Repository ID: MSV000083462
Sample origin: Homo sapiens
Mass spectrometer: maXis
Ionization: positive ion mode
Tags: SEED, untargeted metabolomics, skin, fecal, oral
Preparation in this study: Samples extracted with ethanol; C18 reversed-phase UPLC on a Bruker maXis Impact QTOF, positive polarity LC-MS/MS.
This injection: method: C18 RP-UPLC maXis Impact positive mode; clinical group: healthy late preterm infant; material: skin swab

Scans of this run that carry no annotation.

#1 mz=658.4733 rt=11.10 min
• 438.2874 100
• 467.3083 84
• 447.2930 84
• 389.2523 82
• 409.2670 76
• 496.3297 56
• 380.2439 54
• 467.8099 52
• 351.2240 49
• 505.3328 46
• 525.3500 45
• 117.0901 42
• 409.7690 39
• 175.1330 35
• 438.7889 34
• 313.2001 34
• 563.3754 33
• 621.4189 31
• 186.1241 30
• 157.1035 30
• 554.3710 29
• 331.2063 28
• 445.2785 27
• 496.8310 27
• 371.2403 26
• 448.2950 25
• 233.1751 25
• 603.4072 23

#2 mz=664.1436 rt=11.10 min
• 438.2873 100
• 447.2932 94
• 409.2654 93
• 467.3063 90
• 505.3333 75
• 389.2512 74
• 438.7895 74
• 380.2459 67
• 496.3295 66
• 467.8103 62
• 621.4161 62
• 563.3788 59
• 496.8293 56
• 409.7688 49
• 351.2248 48
• 525.3478 46
• 117.0909 42
• 380.7480 37
• 371.2378 35
• 331.2090 34
• 175.1317 31
• 313.1995 29
• 448.2957 29
• 468.3117 29
• 583.3928 29
• 342.2206 28
• 157.1030 27
• 506.3391 24

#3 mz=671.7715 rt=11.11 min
• 668.1223 100
• 668.4568 77
• 668.7905 33
• 667.7876 14
• 669.1260 11
• 669.4557 4
• 249.0655 3
• 667.4533 2
• 203.0922 2
• 563.3681 2
• 621.4175 2
• 209.0342 2
• 423.1881 2
• 305.0893 2
• 655.3431 1
• 286.8866 1
• 447.2881 1
• 668.0165 1
• 505.3367 1
• 365.1522 1
• 232.1131 1
• 307.1000 1
• 175.1308 1
• 622.4214 1
• 261.1361 1
• 174.0713 1
• 389.2444 1

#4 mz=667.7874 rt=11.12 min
• 667.7878 100
• 438.2856 3
• 505.3369 3
• 447.2944 3
• 467.3088 3
• 409.2671 3
• 621.4189 3
• 389.2493 3
• 496.3289 3
• 563.3757 3
• 380.2439 2
• 525.3498 2
• 409.7677 2
• 438.7909 1
• 117.0907 1
• 467.8112 1
• 371.2410 1
• 496.8306 1
• 175.1333 1
• 506.3372 1
• 554.3737 1
• 351.2254 1
• 564.3811 1
• 622.4210 1
• 448.2990 1
• 380.7490 1
• 583.3884 1
• 186.1233 1

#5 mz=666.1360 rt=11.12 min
• 447.2921 100
• 389.2512 90
• 409.2686 87
• 467.3091 85
• 438.2866 82
• 505.3356 80
• 621.4166 75
• 563.3761 73
• 117.0907 58
• 496.3315 58
• 380.2450 56
• 438.7896 52
• 525.3516 49
• 467.8102 46
• 496.8316 43
• 331.2087 42
• 351.2237 39
• 409.7673 34
• 175.1326 33
• 232.1135 33
• 371.2431 31
• 622.4194 30
• 380.7471 29
• 564.3774 27
• 203.0926 26
• 583.3903 25
• 186.1234 24
• 525.8520 23

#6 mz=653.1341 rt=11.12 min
• 337.1046 100
• 108.0860 34
• 117.0907 28
• 175.1319 24
• 137.1060 23
• 166.1278 21
• 233.1738 19
• 157.1229 19
• 447.2956 19
• 563.3712 18
• 389.2513 17
• 338.1072 16
• 621.4138 15
• 115.0749 15
• 505.3384 13
• 87.0448 10
• 291.2180 9
• 99.0811 8
• 506.3396 8
• 215.1484 8
• 157.1038 8
• 186.1239 7
• 448.2958 7
• 429.2801 6
• 622.4139 6
• 313.1979 5
• 545.3658 5
• 390.2553 5

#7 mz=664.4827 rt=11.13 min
• 447.2917 100
• 438.2883 92
• 409.2674 74
• 621.4207 71
• 467.3087 68
• 505.3333 60
• 496.3281 59
• 389.2477 55
• 380.2439 54
• 438.7889 49
• 563.3760 49
• 525.3506 47
• 117.0902 42
• 467.8087 41
• 351.2248 40
• 409.7671 39
• 313.1968 34
• 525.8539 33
• 371.2410 31
• 157.1035 30
• 175.1315 30
• 554.3729 29
• 496.8297 28
• 448.2957 22
• 380.7492 21
• 583.3900 21
• 390.2556 20
• 564.3831 20

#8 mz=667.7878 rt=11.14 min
• 667.7874 100
• 447.2926 4
• 409.2670 4
• 438.2878 3
• 621.4211 3
• 467.3074 3
• 389.2501 3
• 505.3349 3
• 563.3771 2
• 496.3289 2
• 380.2448 2
• 525.3514 2
• 117.0903 2
• 438.7878 2
• 409.7689 2
• 313.1987 2
• 525.8529 1
• 467.8105 1
• 554.3704 1
• 351.2252 1
• 175.1316 1
• 371.2400 1
• 496.8315 1
• 186.1228 1
• 448.2944 1
• 622.4215 1
• 331.2090 1
• 564.3803 1

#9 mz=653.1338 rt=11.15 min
• 337.1056 100
• 108.0858 60
• 117.0910 43
• 137.1073 33
• 175.1328 30
• 447.2929 28
• 157.1201 26
• 505.3329 24
• 166.1273 24
• 87.0452 23
• 389.2515 22
• 115.0744 20
• 563.3738 20
• 233.1739 19
• 338.1092 16
• 99.0799 16
• 621.4166 13
• 429.2830 10
• 186.1247 9
• 506.3451 8
• 487.3254 8
• 564.3758 7
• 195.1464 7
• 291.2171 7
• 215.1534 7
• 622.4320 6
• 448.2970 6
• 313.2003 6

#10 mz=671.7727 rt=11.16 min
• 668.1218 100
• 668.4557 74
• 668.7903 37
• 667.7877 14
• 669.1269 11
• 669.4565 4
• 621.4158 3
• 667.4545 3
• 563.3722 2
• 389.2504 2
• 447.2967 2
• 249.0614 2
• 203.0925 1
• 209.0313 1
• 481.2301 1
• 505.3368 1
• 307.1017 1
• 423.1889 1
• 365.1443 1
• 286.8870 1
• 655.3578 1
• 99.0810 1
• 668.8979 1
• 247.0468 1
• 232.1127 1
• 669.7942 1
• 668.3056 1

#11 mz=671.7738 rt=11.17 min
• 668.1222 100
• 668.4559 72
• 668.7894 35
• 667.7890 15
• 669.1230 10
• 669.4604 3
• 621.4218 3
• 563.3760 2
• 505.3295 2
• 249.0634 2
• 447.2959 2
• 307.1046 2
• 655.3537 2
• 174.0711 1
• 365.1469 1
• 667.4527 1
• 232.1141 1
• 247.0469 1
• 481.2237 1
• 233.1117 1
• 286.8848 1
• 668.3214 1

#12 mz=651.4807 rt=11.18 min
• 337.1030 100
• 108.0853 55
• 175.1330 50
• 648.4413 42
• 117.0901 39
• 137.1051 29
• 447.2946 27
• 648.1044 26
• 157.1212 24
• 505.3356 23
• 338.1066 23
• 621.4203 21
• 563.3774 20
• 389.2523 19
• 233.1751 19
• 166.1266 17
• 648.7692 16
• 115.0747 16
• 331.2075 16
• 87.0448 15
• 649.1077 14
• 564.3807 11
• 79.0656 10
• 622.4152 10
• 506.3395 10
• 99.0802 9
• 186.1233 9
• 448.2930 9

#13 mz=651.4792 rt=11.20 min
• 337.1050 100
• 108.0858 54
• 117.0916 54
• 175.1322 37
• 447.2911 33
• 137.1063 25
• 389.2491 23
• 99.0815 23
• 115.0750 23
• 505.3336 22
• 157.1229 21
• 87.0445 21
• 338.1095 20
• 621.4164 18
• 166.1271 18
• 233.1739 16
• 563.3818 16
• 648.4418 16
• 648.1048 15
• 429.2818 14
• 648.7737 13
• 186.1253 10
• 564.3768 9
• 622.4231 9
• 313.1987 9
• 649.1091 8
• 331.2075 8
• 101.0951 7

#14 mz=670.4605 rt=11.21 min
• 667.7875 100
• 667.4531 96
• 668.1222 71
• 668.4575 30
• 668.7900 12

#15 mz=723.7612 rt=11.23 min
• 667.7870 100
• 667.4517 85
• 668.1217 67
• 668.4544 28
• 668.7889 10

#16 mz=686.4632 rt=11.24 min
• 686.4634 100
• 467.3057 10
• 503.3197 9
• 232.1131 8
• 447.2902 7
• 621.4171 7
• 203.0881 7
• 337.1054 6
• 445.2784 6
• 313.1957 6
• 408.2606 6
• 438.2880 6
• 563.3788 5
• 677.4382 5
• 174.0695 5
• 249.0618 5
• 351.2266 5
• 679.4594 5
• 409.2664 4
• 291.1567 4
• 389.2471 4
• 505.3298 4
• 380.2415 4
• 495.3215 4
• 398.2080 4

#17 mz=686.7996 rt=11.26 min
• 686.7976 100
• 115.0752 5
• 505.3377 5
• 185.1148 5
• 679.4661 4
• 563.3765 4
• 438.2847 4
• 621.4129 4
• 447.2967 4
• 389.2483 4
• 437.2780 4
• 157.1200 4
• 409.2641 4
• 467.8080 4
• 496.3272 3
• 619.4008 3
• 554.3633 3
• 561.3584 3
• 337.1029 3
• 117.0915 3
• 466.3001 3
• 496.8283 3
• 380.2442 3
• 445.2740 3
• 467.3065 2
• 408.2610 2
• 525.3542 2
• 680.4653 2

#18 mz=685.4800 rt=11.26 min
• 621.4173 100
• 679.4615 87
• 409.2662 82
• 438.2909 80
• 409.7676 74
• 232.1129 72
• 467.3096 66
• 389.2553 66
• 496.3296 66
• 115.0731 64
• 203.0918 62
• 505.3305 61
• 445.2746 60
• 467.8069 55
• 380.2427 51
• 525.8514 48
• 677.4410 48
• 447.2928 48
• 525.3497 46
• 496.8310 44
• 524.3391 44
• 387.2303 43
• 408.2604 41
• 365.1477 41
• 157.1225 40
• 661.4396 40
• 680.4554 38
• 185.1169 36

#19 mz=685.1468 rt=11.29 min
• 438.2846 100
• 447.2964 81
• 679.4539 73
• 467.3098 71
• 409.2611 70
• 389.2543 67
• 621.4169 64
• 115.0731 61
• 505.3333 55
• 380.2451 54
• 525.8502 50
• 233.1759 49
• 445.2779 49
• 438.7873 47
• 496.3276 47
• 448.2953 46
• 554.8710 46
• 117.0905 46
• 563.3790 44
• 503.3184 44
• 342.2236 43
• 175.1298 42
• 351.2198 38
• 174.0727 38
• 232.1159 37
• 564.3793 37
• 525.3513 36
• 622.4219 36

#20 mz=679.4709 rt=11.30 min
• 365.1341 100
• 677.1208 52
• 677.4522 48
• 337.1039 46
• 676.7834 39
• 366.1399 24
• 677.7924 17
• 115.0764 14
• 409.2610 13
• 505.3324 11
• 438.2876 11
• 408.2609 11
• 621.4144 10
• 447.2909 10
• 496.3259 9
• 117.0930 9
• 338.1072 8
• 380.2443 8
• 389.2534 8
• 467.3089 7
• 437.7832 7
• 563.3696 7
• 466.2995 6
• 525.3561 6
• 313.2005 6
• 175.1316 6
• 619.3967 6
• 445.2733 6

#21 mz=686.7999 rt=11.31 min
• 686.7996 100
• 679.4594 6
• 447.2885 6
• 438.2870 5
• 409.2650 4
• 496.3298 4
• 621.4205 4
• 563.3787 3
• 117.0918 3
• 389.2500 3
• 380.2361 3
• 337.1015 3
• 467.3069 3
• 467.8123 3
• 445.2789 2
• 525.3485 2
• 409.7662 2
• 437.2849 2
• 505.3343 2
• 371.2404 2
• 175.1352 2
• 680.4711 2
• 313.1974 2
• 525.8497 2
• 438.7885 2
• 503.3185 2
• 561.3647 2
• 291.1577 2

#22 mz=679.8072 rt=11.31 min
• 365.1357 100
• 337.1031 43
• 677.1198 37
• 676.7858 30
• 677.4529 26
• 366.1404 22
• 467.3060 13
• 117.0901 10
• 409.2671 10
• 677.7891 10
• 389.2497 10
• 621.4193 10
• 175.1318 9
• 447.2910 9
• 380.2472 9
• 505.3341 9
• 438.7851 9
• 563.3744 8
• 338.1087 8
• 495.3246 8
• 503.3178 8
• 496.3273 8
• 438.2924 7
• 408.2548 6
• 554.3710 6
• 445.2728 6
• 467.8056 6
• 437.2766 6

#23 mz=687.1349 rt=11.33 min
• 687.1353 100
• 447.2924 5
• 438.2879 4
• 467.3099 4
• 563.3768 4
• 679.4629 3
• 621.4149 3
• 389.2505 3
• 505.3359 3
• 409.2646 3
• 496.3291 3
• 380.2469 3
• 117.0904 2
• 438.7878 2
• 496.8341 2
• 525.8544 2
• 467.8125 2
• 409.7693 2
• 157.1024 2
• 351.2260 2
• 554.3680 2
• 525.3476 2
• 680.4601 2
• 371.2393 1
• 175.1317 1
• 583.3937 1
• 583.8922 1
• 331.2102 1

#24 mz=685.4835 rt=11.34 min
• 467.3058 100
• 447.2944 86
• 621.4172 81
• 380.2454 67
• 438.2877 63
• 389.2513 62
• 505.3334 55
• 467.8115 53
• 409.2660 50
• 679.4594 49
• 409.7695 46
• 563.3807 44
• 496.3324 44
• 186.1237 43
• 313.1957 41
• 438.7874 41
• 525.3532 41
• 554.3680 40
• 680.4656 34
• 496.8313 33
• 117.0914 33
• 583.3907 32
• 525.8469 32
• 380.7509 28
• 503.3220 27
• 390.2519 26
• 157.1016 26
• 371.2417 25

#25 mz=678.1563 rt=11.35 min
• 365.1351 100
• 337.1029 54
• 409.2696 32
• 467.3066 28
• 438.2845 24
• 447.2929 23
• 380.2429 17
• 389.2493 16
• 366.1384 16
• 505.3335 15
• 496.3304 15
• 496.8305 12
• 313.1984 12
• 438.7855 12
• 117.0893 12
• 175.1320 11
• 621.4184 11
• 351.2266 11
• 467.8153 10
• 495.3242 10
• 371.2365 9
• 554.3663 9
• 331.2103 9
• 108.0855 9
• 525.3410 8
• 583.3885 8
• 408.2625 7
• 186.1215 7

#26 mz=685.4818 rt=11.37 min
• 467.3056 100
• 505.3321 98
• 389.2502 97
• 447.2940 94
• 409.2662 87
• 621.4193 85
• 679.4615 79
• 438.2873 79
• 563.3766 78
• 496.3321 76
• 380.2466 52
• 525.3512 49
• 438.7916 48
• 117.0911 45
• 467.8091 44
• 554.3730 39
• 175.1308 38
• 313.1957 36
• 186.1217 35
• 680.4604 32
• 371.2412 31
• 525.8500 30
• 331.2078 30
• 496.8312 30
• 583.3927 30
• 233.1738 29
• 554.8717 26
• 215.1461 26

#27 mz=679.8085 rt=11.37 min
• 365.1360 100
• 337.1037 45
• 409.2652 39
• 438.2881 39
• 447.2932 38
• 467.3101 38
• 389.2516 34
• 505.3320 29
• 676.7863 29
• 496.3293 28
• 366.1391 27
• 677.1224 26
• 467.8082 26
• 677.4510 25
• 380.2444 25
• 117.0909 22
• 525.3495 20
• 175.1320 20
• 563.3753 19
• 621.4144 18
• 186.1208 17
• 351.2258 17
• 496.8260 17
• 409.7665 16
• 677.7906 16
• 313.1979 14
• 338.1086 13
• 371.2394 12

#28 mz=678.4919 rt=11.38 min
• 365.1361 100
• 438.2885 43
• 337.1027 41
• 409.2673 35
• 467.3104 32
• 447.2936 26
• 496.3271 26
• 525.3513 26
• 380.2444 25
• 389.2504 23
• 676.7892 21
• 505.3358 20
• 366.1370 18
• 351.2239 18
• 117.0921 16
• 467.8105 16
• 554.3736 14
• 496.8312 14
• 313.2002 12
• 563.3771 12
• 175.1314 12
• 380.7475 11
• 448.2959 11
• 409.7666 10
• 612.4145 10
• 621.4258 10
• 371.2402 10
• 438.7918 10

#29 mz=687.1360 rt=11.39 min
• 687.1346 100
• 447.2914 4
• 679.4576 4
• 438.2859 4
• 621.4188 3
• 505.3342 3
• 409.2684 3
• 563.3755 3
• 467.3067 3
• 380.2470 3
• 389.2523 2
• 496.3278 2
• 438.7885 2
• 467.8087 2
• 525.3470 2
• 496.8304 2
• 117.0914 2
• 680.4618 2
• 409.7678 1
• 186.1227 1
• 554.3745 1
• 351.2224 1
• 525.8531 1
• 380.7451 1
• 622.4203 1
• 175.1328 1
• 448.2948 1
• 371.2414 1

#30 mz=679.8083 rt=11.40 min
• 365.1354 100
• 409.2652 57
• 438.2881 50
• 447.2921 50
• 337.1036 44
• 389.2524 42
• 467.3108 39
• 380.2453 37
• 496.3297 35
• 505.3346 34
• 409.7666 27
• 621.4148 26
• 525.3486 25
• 366.1403 24
• 554.3727 24
• 117.0908 23
• 677.1210 23
• 563.3797 22
• 175.1326 22
• 438.7891 20
• 380.7481 20
• 467.8098 19
• 525.8552 19
• 496.8298 19
• 676.7828 17
• 677.4494 17
• 313.1989 16
• 351.2256 15

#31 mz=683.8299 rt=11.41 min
• 447.2930 100
• 438.2872 96
• 409.2674 86
• 679.4606 82
• 380.2447 78
• 467.3090 77
• 621.4166 77
• 505.3367 68
• 496.3293 66
• 525.3472 63
• 438.7886 56
• 389.2502 56
• 563.3769 54
• 467.8071 49
• 409.7684 42
• 496.8273 42
• 554.3702 35
• 680.4664 34
• 313.1966 33
• 186.1230 32
• 117.0901 31
• 342.2151 30
• 351.2244 30
• 525.8525 29
• 448.2978 28
• 331.2061 28
• 380.7508 27
• 371.2390 27

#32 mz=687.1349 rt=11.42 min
• 687.1351 100
• 438.2883 4
• 447.2945 4
• 409.2659 3
• 467.3084 3
• 621.4164 3
• 496.3289 3
• 679.4569 3
• 505.3345 3
• 389.2501 3
• 563.3759 2
• 380.2462 2
• 496.8311 2
• 438.7888 2
• 554.3702 2
• 467.8090 2
• 409.7696 2
• 117.0906 2
• 525.3466 2
• 680.4626 2
• 186.1248 1
• 175.1332 1
• 429.2815 1
• 622.4216 1
• 351.2255 1
• 525.8508 1
• 371.2376 1
• 313.1988 1

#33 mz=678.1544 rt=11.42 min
• 365.1348 100
• 467.3083 63
• 438.2868 53
• 409.2654 52
• 337.1048 51
• 496.3287 48
• 380.2467 37
• 447.2933 34
• 525.3459 31
• 505.3368 31
• 467.8074 30
• 389.2475 29
• 351.2262 27
• 175.1324 26
• 117.0907 24
• 563.3742 22
• 496.8329 21
• 366.1384 21
• 621.4238 18
• 409.7696 17
• 186.1239 17
• 438.7890 16
• 525.8553 16
• 313.1984 13
• 497.3333 13
• 583.3963 13
• 554.3662 12
• 554.8790 12

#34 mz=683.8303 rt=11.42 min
• 447.2910 100
• 467.3083 99
• 438.2850 99
• 409.2668 75
• 389.2496 74
• 621.4208 74
• 679.4574 72
• 505.3337 65
• 496.3324 63
• 380.2440 60
• 563.3782 59
• 438.7881 54
• 409.7688 46
• 117.0903 45
• 175.1329 43
• 467.8098 41
• 525.3527 41
• 554.3688 40
• 496.8319 39
• 680.4650 38
• 186.1239 36
• 313.1974 31
• 583.3907 29
• 351.2246 29
• 380.7462 29
• 525.8529 28
• 371.2387 27
• 622.4244 26

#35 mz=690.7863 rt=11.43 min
• 687.1348 100
• 687.4699 96
• 687.8044 58
• 688.1384 20
• 686.7994 10
• 688.4717 7
• 688.8120 2
• 687.3532 2
• 679.4594 1

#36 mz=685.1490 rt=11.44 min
• 438.2870 100
• 467.3078 99
• 621.4188 87
• 447.2931 86
• 679.4598 85
• 380.2451 81
• 505.3336 76
• 409.2657 74
• 389.2500 72
• 496.3282 72
• 563.3765 65
• 467.8102 50
• 525.3494 47
• 496.8315 46
• 438.7883 45
• 117.0906 44
• 554.3704 40
• 409.7666 38
• 351.2231 38
• 680.4640 36
• 525.8520 36
• 380.7476 33
• 313.1986 32
• 622.4218 29
• 175.1326 24
• 186.1238 24
• 506.3374 23
• 371.2360 23

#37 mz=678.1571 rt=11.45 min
• 365.1341 100
• 438.2894 69
• 409.2677 68
• 337.1048 59
• 380.2455 51
• 467.8105 49
• 447.2920 48
• 389.2504 43
• 467.3094 42
• 496.3299 42
• 438.7879 40
• 505.3365 34
• 117.0902 33
• 351.2242 31
• 525.3525 30
• 409.7701 30
• 621.4171 24
• 554.3700 22
• 175.1313 22
• 186.1228 22
• 496.8290 21
• 313.1955 19
• 563.3801 19
• 429.2825 19
• 583.3898 18
• 233.1763 18
• 525.8480 16
• 366.1396 15

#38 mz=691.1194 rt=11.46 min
• 687.4691 100
• 687.8029 73
• 688.1382 37
• 687.1366 14
• 688.4711 10
• 688.8054 3
• 679.4547 2
• 621.4182 2
• 563.3795 2
• 174.0708 2
• 686.8055 2
• 505.3320 2
• 365.1463 1
• 539.2765 1
• 597.3096 1
• 680.4530 1

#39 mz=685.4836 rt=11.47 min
• 438.2880 100
• 467.3082 90
• 447.2924 84
• 563.3748 81
• 409.2665 80
• 389.2501 77
• 621.4182 73
• 505.3342 73
• 679.4608 66
• 496.3278 63
• 380.2440 57
• 438.7897 50
• 525.3521 45
• 409.7670 44
• 467.8106 40
• 351.2239 36
• 313.1969 35
• 496.8311 35
• 175.1314 34
• 371.2403 34
• 680.4639 31
• 554.3705 30
• 117.0896 29
• 331.2084 28
• 554.8705 27
• 380.7459 26
• 583.3893 25
• 429.2801 23

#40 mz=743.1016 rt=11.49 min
• 687.1336 100
• 686.7986 89
• 687.4722 63
• 687.8076 33
• 688.1359 9
• 688.4791 4

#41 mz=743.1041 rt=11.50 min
• 686.8003 100
• 687.1359 94
• 687.4688 66
• 687.8042 35
• 688.1383 14
• 688.4834 3
• 337.1040 2
• 687.0131 2
• 687.2457 2

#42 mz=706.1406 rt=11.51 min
• 365.1358 100
• 706.1464 72
• 366.1400 24
• 467.3072 8
• 621.4150 7
• 687.8007 7
• 686.7905 6
• 438.2871 6
• 438.7844 6
• 426.2297 6
• 157.1015 6
• 687.1323 5
• 496.8331 5
• 291.1506 5
• 232.1116 5
• 175.1345 5
• 409.2709 5
• 525.3502 4
• 380.2463 4
• 313.1966 4
• 197.1180 4
• 677.4603 4
• 331.2090 4
• 81.0319 4
• 687.4731 4
• 371.2394 4
• 542.3248 4
• 582.8807 4

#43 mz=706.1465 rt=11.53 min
• 706.1459 100
• 365.1353 79
• 366.1391 18
• 447.2922 12
• 686.8075 9
• 621.4223 9
• 687.1366 9
• 679.4462 8
• 232.1109 6
• 389.2527 4
• 387.2306 4
• 215.1446 4
• 561.3564 4
• 438.2905 4
• 351.2318 4
• 380.2432 4
• 687.4774 4
• 554.8717 4
• 175.1363 4
• 261.1269 4
• 467.3039 4
• 290.1574 4
• 350.2054 4
• 503.3178 4
• 583.3809 4

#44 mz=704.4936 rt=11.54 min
• 365.1368 100
• 366.1379 14
• 409.2662 10
• 389.2500 9
• 261.1352 9
• 380.2486 9
• 437.2822 8
• 687.1397 8
• 466.3086 7
• 467.3042 7
• 438.2823 7
• 447.2877 7
• 621.4084 7
• 445.2740 7
• 496.8230 6
• 525.3539 6
• 686.8149 6
• 455.2552 6
• 408.2591 6
• 679.4680 5
• 574.3826 5
• 291.1538 5
• 495.3188 5
• 186.1219 5
• 505.3452 5
• 687.4935 5
• 331.2083 5
• 680.4622 5

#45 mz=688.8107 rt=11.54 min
• 687.1346 100
• 686.8003 84
• 438.2874 2
• 621.4176 2
• 409.2660 2
• 679.4601 2
• 447.2908 2
• 505.3325 2
• 389.2519 2
• 467.3073 2
• 496.3280 1
• 525.3521 1
• 563.3746 1
• 380.2465 1
• 409.7672 1
• 438.7886 1

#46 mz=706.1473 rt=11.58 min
• 706.1458 100
• 365.1356 37
• 366.1382 9
• 447.2930 6
• 467.3087 6
• 679.4587 5
• 505.3345 4
• 409.2656 4
• 115.0748 4
• 380.2413 4
• 438.2881 3
• 621.4162 3
• 117.0905 3
• 351.2282 3
• 554.3736 3
• 687.1343 3
• 175.1310 2
• 438.7857 2
• 563.3749 2
• 371.2425 2
• 409.7690 2
• 273.1866 2
• 467.8127 2
• 622.4263 2
• 448.2913 2
• 367.1393 2
• 387.2360 2
• 496.3282 2

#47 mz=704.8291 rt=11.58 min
• 365.1350 100
• 496.3284 19
• 389.2465 18
• 351.2235 17
• 117.0925 16
• 366.1404 16
• 563.3716 15
• 438.2878 14
• 679.4605 14
• 467.3100 14
• 503.3203 14
• 380.2444 13
• 447.2924 12
• 554.3733 12
• 409.2661 9
• 525.3571 9
• 621.4158 9
• 175.1329 9
• 157.1203 9
• 505.3390 9
• 561.3704 8
• 380.7509 8
• 186.1264 8
• 371.2444 7
• 687.1305 7
• 622.4185 7
• 583.3942 7
• 313.1956 7

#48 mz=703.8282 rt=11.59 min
• 365.1366 100
• 467.3059 23
• 505.3323 22
• 679.4567 21
• 525.3524 20
• 380.2439 18
• 563.3700 18
• 447.2891 17
• 496.3292 17
• 409.2673 15
• 438.2854 14
• 554.3770 13
• 366.1357 12
• 621.4103 12
• 371.2396 11
• 612.4083 11
• 495.3217 11
• 186.1267 11
• 524.3452 11
• 379.2354 10
• 175.1324 10
• 408.2552 10
• 389.2531 10
• 503.3155 9
• 117.0906 9
• 157.1006 9
• 564.3732 9
• 496.8295 9

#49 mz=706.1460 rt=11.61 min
• 706.1491 100
• 365.1366 22
• 467.3057 5
• 447.2932 5
• 438.2872 4
• 525.3548 4
• 409.2650 4
• 496.3237 4
• 366.1422 4
• 505.3353 4
• 679.4590 3
• 389.2509 3
• 351.2215 3
• 621.4242 3
• 380.2465 3
• 563.3773 3
• 175.1325 3
• 525.8505 3
• 554.3746 3
• 496.8309 3
• 438.7909 3
• 437.2823 3
• 117.0912 3
• 583.3970 2
• 467.8079 2
• 495.3174 2
• 524.3423 2
• 687.4716 2

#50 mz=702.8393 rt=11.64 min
• 505.3338 100
• 447.2932 99
• 365.1342 94
• 438.2866 89
• 389.2489 85
• 467.3062 85
• 409.2654 76
• 496.3307 76
• 679.4562 75
• 621.4193 66
• 438.7905 60
• 563.3759 59
• 380.2477 58
• 409.7667 58
• 467.8084 58
• 496.8311 57
• 525.8523 50
• 117.0915 48
• 313.1977 43
• 525.3463 43
• 351.2219 42
• 554.8723 41
• 583.3915 41
• 554.3766 40
• 331.2064 40
• 351.7229 31
• 371.2375 31
• 466.3047 26

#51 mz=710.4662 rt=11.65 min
• 706.8168 100
• 707.1498 66
• 707.4832 26
• 365.1363 24
• 706.4826 15
• 366.1390 9
• 707.8181 9
• 708.1487 3
• 708.4863 2
• 365.0891 2
• 389.2505 1
• 621.4197 1
• 687.1363 1
• 174.0721 1
• 706.6801 1
• 706.9225 1
• 447.2850 1
• 261.1337 1
• 247.0487 1
• 706.1478 1
• 175.1289 1
• 679.4692 1
• 686.7936 1
• 483.2133 1
